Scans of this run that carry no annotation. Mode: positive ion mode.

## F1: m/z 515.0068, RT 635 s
(186.998, 100)|(269.001, 51)|(104.992, 39)|(184.891, 5)|(188.001, 5)|(270.004, 4)|(105.996, 2)|(266.898, 2)|(271.016, 2)|(348.893, 2)|(205.008, 1)|(266.986, 1)|(267.888, 1)

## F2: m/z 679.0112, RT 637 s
(269.001, 100)|(186.998, 60)|(495.266, 17)|(551.331, 15)|(433.007, 14)|(607.394, 11)|(270.005, 11)|(663.455, 11)|(104.993, 10)|(552.335, 7)|(664.461, 6)|(351.005, 5)|(608.397, 4)|(188.002, 4)

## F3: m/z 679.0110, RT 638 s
(269.001, 100)|(186.997, 48)|(433.006, 11)|(495.271, 10)|(551.328, 10)|(607.393, 9)|(104.993, 9)|(270.005, 9)|(351.006, 5)|(663.458, 5)|(608.394, 4)|(552.335, 4)|(496.269, 4)|(188.001, 3)

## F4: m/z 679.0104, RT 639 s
(269.001, 100)|(186.998, 46)|(104.993, 13)|(551.328, 12)|(495.267, 12)|(433.009, 9)|(270.007, 8)|(607.391, 7)|(663.455, 7)|(351.003, 6)|(608.394, 5)|(496.273, 4)|(664.459, 3)|(439.198, 3)

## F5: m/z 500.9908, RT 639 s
(186.997, 100)|(104.992, 40)|(269.000, 27)|(254.985, 18)|(172.981, 12)|(270.006, 8)|(271.001, 6)|(184.886, 4)|(188.002, 3)|(189.000, 3)|(360.858, 3)|(105.995, 2)|(108.110, 2)|(162.944, 2)

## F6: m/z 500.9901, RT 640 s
(186.996, 100)|(104.992, 67)|(254.984, 49)|(268.999, 41)|(172.981, 17)|(175.046, 9)|(188.000, 9)|(270.008, 8)|(105.998, 8)|(255.983, 7)|(266.928, 5)|(353.100, 5)|(189.002, 5)|(202.975, 5)

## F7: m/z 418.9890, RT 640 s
(186.997, 100)|(104.993, 55)|(254.987, 20)|(172.983, 18)|(269.008, 13)|(187.996, 9)|(184.885, 8)|(256.895, 7)|(186.827, 5)|(345.981, 5)|(349.054, 4)|(105.993, 4)|(189.005, 4)|(175.043, 4)

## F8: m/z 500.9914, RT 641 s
(186.997, 100)|(104.992, 51)|(269.001, 25)|(254.986, 18)|(172.984, 9)|(270.005, 7)|(269.032, 4)|(105.994, 4)|(255.974, 4)|(175.035, 4)|(224.108, 4)|(338.117, 4)|(184.887, 4)|(174.134, 3)

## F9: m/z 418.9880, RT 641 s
(104.992, 100)|(186.997, 90)|(268.998, 40)|(172.979, 27)|(173.976, 13)|(255.982, 12)|(254.982, 11)|(150.122, 9)|(65.978, 8)|(177.011, 8)|(72.013, 8)|(87.944, 8)|(188.004, 8)|(272.004, 6)

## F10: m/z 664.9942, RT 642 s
(269.000, 100)|(186.997, 90)|(104.993, 44)|(254.986, 37)|(495.268, 25)|(607.391, 20)|(551.328, 20)|(419.005, 16)|(439.193, 13)|(433.003, 12)|(172.982, 11)|(244.944, 10)|(351.001, 10)|(383.132, 10)

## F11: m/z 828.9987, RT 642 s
(269.001, 100)|(433.007, 58)|(418.987, 31)|(254.982, 30)|(186.996, 23)|(502.977, 18)|(351.004, 18)|(104.994, 17)|(420.976, 13)|(270.001, 12)|(685.434, 11)|(348.897, 11)|(337.012, 10)|(242.124, 10)

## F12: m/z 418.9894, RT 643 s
(104.992, 100)|(186.997, 33)|(256.958, 29)|(274.978, 28)|(262.982, 13)|(292.978, 10)|(189.004, 10)|(353.174, 10)|(188.972, 9)|(184.897, 9)|(255.990, 9)|(105.991, 9)|(257.957, 9)|(222.957, 8)

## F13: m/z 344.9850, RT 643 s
(104.992, 100)|(262.984, 42)|(180.981, 21)|(279.965, 19)|(195.956, 14)|(189.938, 13)|(105.995, 12)|(258.998, 12)|(198.997, 12)|(245.888, 11)|(281.904, 11)|(48.946, 11)|(151.037, 11)|(212.225, 11)

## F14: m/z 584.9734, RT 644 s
(338.968, 100)|(420.972, 93)|(262.981, 64)|(247.006, 29)|(344.985, 28)|(356.978, 25)|(180.979, 20)|(104.992, 19)|(187.997, 15)|(421.977, 13)|(172.991, 13)|(186.993, 13)|(270.000, 13)|(326.755, 12)

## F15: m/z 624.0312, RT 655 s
(622.029, 100)|(540.006, 11)|(477.988, 5)|(475.993, 4)|(558.016, 4)|(393.971, 4)|(624.035, 3)|(415.971, 2)|(413.977, 2)|(455.987, 2)|(351.962, 2)|(331.955, 1)|(541.014, 1)|(353.950, 1)

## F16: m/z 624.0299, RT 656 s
(622.029, 100)|(540.005, 11)|(477.990, 4)|(558.014, 4)|(475.997, 3)|(455.986, 3)|(413.977, 3)|(415.973, 3)|(393.969, 2)|(541.006, 2)|(624.034, 2)|(331.958, 1)|(125.992, 1)|(395.969, 1)

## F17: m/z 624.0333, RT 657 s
(622.030, 100)|(540.006, 12)|(558.016, 6)|(477.990, 4)|(393.970, 4)|(415.971, 3)|(475.994, 3)|(624.037, 2)|(413.978, 2)|(455.993, 2)|(541.009, 1)|(331.956, 1)

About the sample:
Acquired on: impact
Sample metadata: method: injection 20 uL; extract: carbon solid-phase filter; material: sea surface water
Title: CAICE CARB C18 Aerosol Headspace Samples Maxis Impact LCMS Runs
MassIVE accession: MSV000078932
